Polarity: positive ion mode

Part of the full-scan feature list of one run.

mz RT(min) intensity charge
632.655 0.79 4.8e2 -
548.692 0.79 4.1e2 -
634.649 0.79 3.4e2 -
542.733 0.79 5.6e2 -
458.770 0.79 4.9e2 -
208.885 0.79 3.2e2 -
380.978 0.81 8.2e2 -
210.971 0.81 6.1e2 -
213.075 0.81 2.3e2 -
224.986 0.82 2.5e2 -
222.987 0.83 8.5e2 -
175.117 0.83 8.2e2 -
104.350 0.83 6.6e2 -
105.050 0.83 3.6e2 -
222.029 0.83 3.6e2 -
296.066 0.83 3.5e2 -
185.031 0.84 1.4e3 1
104.099 0.84 1.0e3 -
104.403 0.84 6.0e2 -
104.758 0.84 4.1e2 -
105.111 0.84 4.1e2 -
104.842 0.84 4.1e2 -
171.017 0.84 3.5e2 -
104.549 0.84 2.3e2 -
252.972 0.85 6.2e2 1
219.026 0.85 3.6e2 -
130.043 0.86 1.0e3 -
215.017 0.88 4.0e2 -
353.082 0.89 3.2e2 -
381.069 0.90 3.0e3 -
147.072 0.90 1.2e3 -
263.013 0.90 7.9e2 -
383.076 0.90 6.1e2 -
133.059 0.90 6.0e2 -
499.953 0.90 3.8e2 -
184.073 0.90 2.7e2 -
513.964 0.91 2.1e3 1
645.165 0.91 5.5e2 1
475.174 0.91 4.1e2 -
622.082 0.91 3.6e2 -
476.163 0.91 2.4e2 -
476.008 0.92 1.6e3 1
490.161 0.92 5.8e2 -
935.033 0.92 3.4e2 1
951.019 0.92 2.7e2 1
396.048 0.93 2.3e3 1
584.125 0.93 1.6e3 -
570.112 0.93 1.4e3 -
504.167 0.93 8.6e2 -
571.106 0.93 5.7e2 1
586.118 0.93 5.0e2 -
505.160 0.93 3.9e2 -
833.104 0.93 2.2e2 -
783.100 0.94 5.8e2 1
913.062 0.94 2.5e2 -
1050.200 0.94 2.4e2 -
613.164 0.94 2.3e2 -
308.086 0.95 1.6e3 1
745.142 0.95 7.7e2 1
555.131 0.95 5.4e2 -
277.030 0.95 3.5e2 -
665.176 0.95 2.8e2 -
118.086 0.96 4.6e2 -
614.128 0.97 3.4e2 1
754.267 0.97 2.5e2 -
358.093 0.98 2.6e3 1
196.042 0.98 1.7e3 1
585.114 0.98 1.2e3 -
553.118 0.98 9.3e2 -
116.064 0.98 8.6e2 -
612.169 0.98 5.1e2 -
473.162 0.98 4.2e2 -
554.134 0.98 3.6e2 -
681.142 0.98 3.3e2 1
438.054 0.98 3.0e2 -
557.117 0.98 2.9e2 -
587.113 0.98 2.8e2 1
344.084 0.98 2.4e2 -
568.176 0.99 1.3e3 1
802.145 0.99 4.3e2 1
146.063 0.99 3.8e2 -
244.091 1.00 4.1e2 -
968.986 1.01 4.8e2 1
834.099 1.01 2.2e2 -
836.096 1.02 6.9e2 1
686.008 1.04 2.3e2 1
493.976 1.05 3.4e2 1
591.073 1.07 2.5e2 1
324.968 1.17 7.2e2 -
326.966 1.17 3.2e2 1
382.978 1.18 2.3e2 1
396.990 1.18 3.6e2 -
231.974 1.18 3.0e2 -
143.959 1.28 3.2e2 -
118.084 1.30 5.9e2 1
479.959 1.30 5.4e2 1
718.033 1.30 5.1e2 1
344.082 1.30 3.6e2 -
1086.169 1.30 3.1e2 -
704.020 1.30 2.9e2 -
356.153 1.30 2.6e2 -
348.068 1.31 3.6e2 -
182.031 1.31 3.1e2 1
130.085 1.31 3.0e2 -
150.058 1.41 3.3e2 1
340.081 1.43 2.2e2 -
308.076 1.45 2.8e3 -
309.092 1.45 1.0e3 -
310.085 1.45 5.4e2 1
179.048 1.45 4.2e2 1
289.979 1.45 2.8e2 -
745.142 1.48 4.4e2 1
664.119 1.49 2.4e2 -
437.973 1.51 3.0e2 -
393.984 1.51 3.0e2 1
139.002 1.51 2.3e2 -
686.004 1.51 1.9e3 1
440.979 1.51 1.1e3 1
129.019 1.51 3.4e2 -
690.001 1.52 3.1e2 -
682.998 1.53 6.1e2 1
443.990 1.53 2.8e2 -
396.053 1.55 4.5e2 -
928.021 1.55 4.2e2 1
438.056 1.55 2.9e2 1
358.092 1.56 2.6e3 1
196.038 1.56 2.3e3 -
931.027 1.56 1.3e3 1
795.150 1.56 9.1e2 1
146.062 1.56 4.4e2 -
851.072 1.56 4.2e2 1
198.041 1.56 4.7e2 1
197.047 1.56 4.3e2 -
935.023 1.56 3.2e2 1
132.047 1.56 3.0e2 -
130.040 1.56 2.8e2 -
875.108 1.56 2.6e2 1
325.076 1.56 2.3e2 1
493.973 1.62 1.4e3 1
414.018 1.62 2.7e2 1
497.968 1.62 2.3e2 1
491.975 1.62 4.1e2 -
411.009 1.62 3.1e2 1
732.049 1.63 2.9e2 1
968.985 1.63 2.4e2 1
130.048 1.63 2.3e2 -
254.989 1.67 4.4e2 1
213.964 1.69 4.8e2 1
277.030 1.69 2.4e2 -
143.959 1.71 3.3e2 -
256.976 1.71 3.1e2 -
545.127 1.73 2.7e2 2
332.131 1.78 9.0e2 1
292.979 1.80 3.4e2 -
101.022 1.81 4.0e2 1
613.160 1.84 1.2e3 1
484.116 1.84 5.0e2 1
307.581 1.84 4.5e2 -
307.073 1.84 1.2e3 -
308.083 1.84 4.6e2 -
182.080 1.84 4.0e2 1
215.977 1.85 8.0e2 1
171.990 1.85 4.7e2 1
407.997 1.85 3.9e2 -
289.972 1.85 3.2e2 -
268.103 1.93 3.0e2 1
121.063 1.94 5.9e2 -
507.990 1.95 7.4e2 1
372.113 1.95 3.3e2 -
210.061 1.95 3.2e2 1
160.079 1.96 2.9e2 1
132.096 2.00 9.0e2 -
180.087 2.12 3.6e2 -
342.139 2.12 3.1e2 1
145.955 2.16 2.4e2 1
142.004 2.16 8.9e2 -
243.933 2.16 3.8e2 1
338.927 2.16 2.5e2 -
112.016 2.16 2.4e2 -
538.127 2.26 1.0e3 1
146.062 2.28 5.7e2 1
439.063 2.30 3.1e2 1
522.006 2.33 3.9e2 1
226.069 2.33 6.0e2 -
210.074 2.35 4.1e2 -
120.076 2.49 9.9e2 -
167.089 2.49 3.9e2 -
166.075 2.49 1.2e3 -
240.048 2.49 3.0e2 -
385.103 2.51 1.0e3 1
520.983 2.51 7.9e2 1
223.052 2.51 6.5e2 1
517.974 2.51 2.8e2 -
433.027 2.57 2.6e2 1
384.114 2.58 4.5e2 -
178.088 2.60 4.8e2 1
161.064 2.60 2.4e2 -
220.114 2.64 7.8e2 1
433.124 2.67 2.4e2 1
471.104 2.71 2.3e2 -
220.082 2.77 4.5e2 1
400.142 2.78 1.6e3 1
238.089 2.78 1.4e3 1
536.021 2.78 1.4e3 1
188.107 2.78 9.9e2 1
1015.125 2.78 4.8e2 1
534.022 2.78 4.3e2 1
294.012 2.78 3.9e2 1
456.066 2.78 3.7e2 1
453.057 2.78 2.8e2 1
879.248 2.78 2.6e2 -
540.017 2.78 2.2e2 1
896.134 2.78 2.2e2 -
335.109 2.85 2.9e2 -
319.136 2.85 2.9e2 -
437.021 2.91 9.2e2 1
288.000 2.91 5.0e2 1
246.974 2.91 4.8e2 -
434.015 2.91 2.3e2 -
248.970 2.92 2.2e2 -
773.219 2.99 3.1e2 1
485.117 3.00 2.1e3 1
481.974 3.03 2.6e2 1
475.981 3.03 2.5e2 1
395.016 3.03 2.3e2 1
477.978 3.04 1.8e3 1
342.101 3.04 8.5e2 1
324.091 3.04 8.4e2 1
180.050 3.04 8.0e2 1
162.040 3.04 4.9e2 1
536.129 3.04 3.2e2 1
132.047 3.04 2.6e2 -
802.130 3.07 7.2e2 1
802.125 3.08 5.1e2 1
381.071 3.08 2.5e2 -
189.066 3.14 6.0e2 -
206.101 3.15 4.1e2 1
413.141 3.15 2.3e2 -
143.960 3.19 2.5e2 1
100.508 3.22 2.9e2 -
115.964 3.24 3.6e2 -
308.030 3.26 4.1e2 -
234.098 3.26 4.1e2 1
548.038 3.26 3.6e2 -
551.040 3.26 3.1e2 -
470.082 3.26 3.0e2 -
467.074 3.26 2.5e2 1
1043.156 3.27 1.0e3 1
963.201 3.27 5.3e2 1
1536.271 3.27 2.9e2 -
798.133 3.27 2.9e2 1
1047.155 3.27 2.9e2 1
1538.271 3.27 2.5e2 1
721.185 3.27 2.3e2 -
907.276 3.28 4.9e3 1
381.137 3.28 1.6e3 1
253.108 3.28 1.5e3 -
254.103 3.28 1.1e3 -
184.113 3.28 8.5e2 -
203.128 3.28 6.3e2 -
252.574 3.28 5.5e2 1
185.121 3.28 4.7e2 -
988.238 3.28 3.8e2 1
501.194 3.28 3.6e2 -
745.222 3.28 3.3e2 1
204.123 3.28 2.9e2 -
138.128 3.28 2.9e2 -
576.215 3.28 2.7e2 1
414.146 3.29 5.3e3 -
252.093 3.29 3.3e3 -
415.164 3.29 2.1e3 -
202.115 3.29 1.6e3 -
416.160 3.29 1.5e3 1
252.489 3.29 3.0e2 -
862.227 3.30 1.6e3 1
494.118 3.30 5.6e2 -
623.178 3.30 5.0e2 1
369.110 3.31 7.9e2 1
498.170 3.31 3.0e2 1
543.221 3.31 2.6e2 1
207.056 3.32 1.1e3 -
998.108 3.32 4.2e2 1
130.063 3.34 6.7e2 1
504.989 3.34 5.5e2 1
249.085 3.42 4.8e2 -
193.049 3.48 5.1e2 1
355.101 3.48 2.6e2 -
757.222 3.49 5.4e3 1
611.163 3.49 1.7e3 1
449.107 3.49 1.1e3 1
813.142 3.49 2.6e2 1
143.960 3.58 2.7e2 -
530.062 3.67 3.3e2 -
595.157 3.68 8.6e3 -
433.104 3.68 4.6e3 -
743.223 3.68 3.7e3 -
596.172 3.68 3.7e3 1
1537.374 3.68 1.9e3 1
434.118 3.68 1.5e3 1
887.288 3.68 1.4e3 1
744.241 3.68 1.0e3 1
769.182 3.68 9.9e2 2
763.212 3.68 8.2e2 1
779.186 3.68 6.8e2 1
1535.377 3.68 4.3e2 1
1481.450 3.68 3.3e2 -
1534.373 3.68 2.5e2 -
579.172 3.68 2.4e2 1
1503.443 3.68 2.3e2 1
287.054 3.68 2.3e2 -
797.151 3.69 8.2e2 1
1229.260 3.69 4.4e2 1
843.157 3.69 3.0e2 1
651.089 3.70 3.2e2 1
479.994 3.72 4.6e2 1
207.063 3.76 9.1e2 1
225.075 3.76 3.9e2 -
489.053 3.76 2.7e2 1
409.112 3.76 2.4e2 1
660.318 3.78 1.0e3 1
595.168 3.81 1.1e3 1
330.030 3.81 6.0e2 1
600.294 3.81 4.8e2 1
160.076 3.86 4.2e2 -
535.001 3.86 3.8e2 1
399.122 3.86 3.2e2 -
237.070 3.86 2.4e2 1
625.179 3.89 5.2e2 1
207.065 3.90 2.5e2 1
630.309 3.91 2.4e2 -
612.168 3.92 4.6e3 1
1277.248 3.92 6.9e2 1
664.077 3.92 2.3e2 1
449.106 3.92 1.9e3 1
639.118 3.92 6.9e2 2
713.090 3.92 3.7e2 1
505.030 3.92 2.3e2 1
660.317 3.96 1.1e3 1
581.152 4.03 2.1e3 1
627.156 4.03 6.4e3 1
303.042 4.03 2.6e3 -
465.101 4.03 1.8e3 1
683.079 4.03 1.2e3 1
1309.238 4.03 8.5e2 1
304.052 4.03 7.1e2 1
649.140 4.03 4.9e2 1
985.131 4.03 3.5e2 1
681.075 4.03 3.1e2 1
680.070 4.03 3.0e2 -
381.032 4.04 5.0e2 1
757.226 4.05 2.6e2 1
382.142 4.08 3.2e2 -
354.118 4.10 2.8e2 1
172.096 4.10 2.7e2 -
623.124 4.19 1.0e3 2
1054.191 4.19 2.9e2 1
648.081 4.19 2.7e2 1
1083.205 4.19 2.3e2 1
489.033 4.19 2.3e2 -
596.171 4.20 8.2e3 1
433.106 4.20 3.7e3 -
235.163 4.20 2.0e3 -
1245.255 4.20 1.7e3 1
434.117 4.20 1.2e3 1
596.729 4.20 5.7e2 -
595.750 4.20 5.2e2 -
235.630 4.20 4.5e2 -
596.916 4.20 4.0e2 2
1839.425 4.20 4.0e2 1
918.139 4.20 3.2e2 1
235.550 4.20 3.0e2 -
1243.253 4.20 3.0e2 1
287.057 4.20 2.4e2 -
973.219 4.21 3.1e2 1
697.097 4.22 3.9e2 1
617.154 4.22 2.5e2 1
565.157 4.24 8.6e2 1
1099.194 4.24 5.6e2 1
449.102 4.25 3.6e3 -
450.111 4.25 1.1e3 1
546.056 4.25 4.3e2 1
692.117 4.25 3.1e2 1
1275.269 4.26 6.0e2 1
1129.206 4.26 2.6e2 1
626.185 4.27 6.6e3 1
463.121 4.27 2.1e3 1
1305.279 4.27 9.8e2 1
647.162 4.27 4.8e2 -
653.133 4.28 7.4e2 2
727.107 4.28 4.1e2 1
1271.338 4.28 4.1e2 1
741.229 4.30 5.1e2 1
1291.264 4.30 5.0e2 1
633.147 4.31 6.9e2 1
649.121 4.31 3.1e2 1
611.158 4.32 6.9e3 1
287.046 4.32 3.2e3 -
449.104 4.32 2.9e3 1
544.265 4.32 2.3e3 1
1277.247 4.32 1.8e3 1
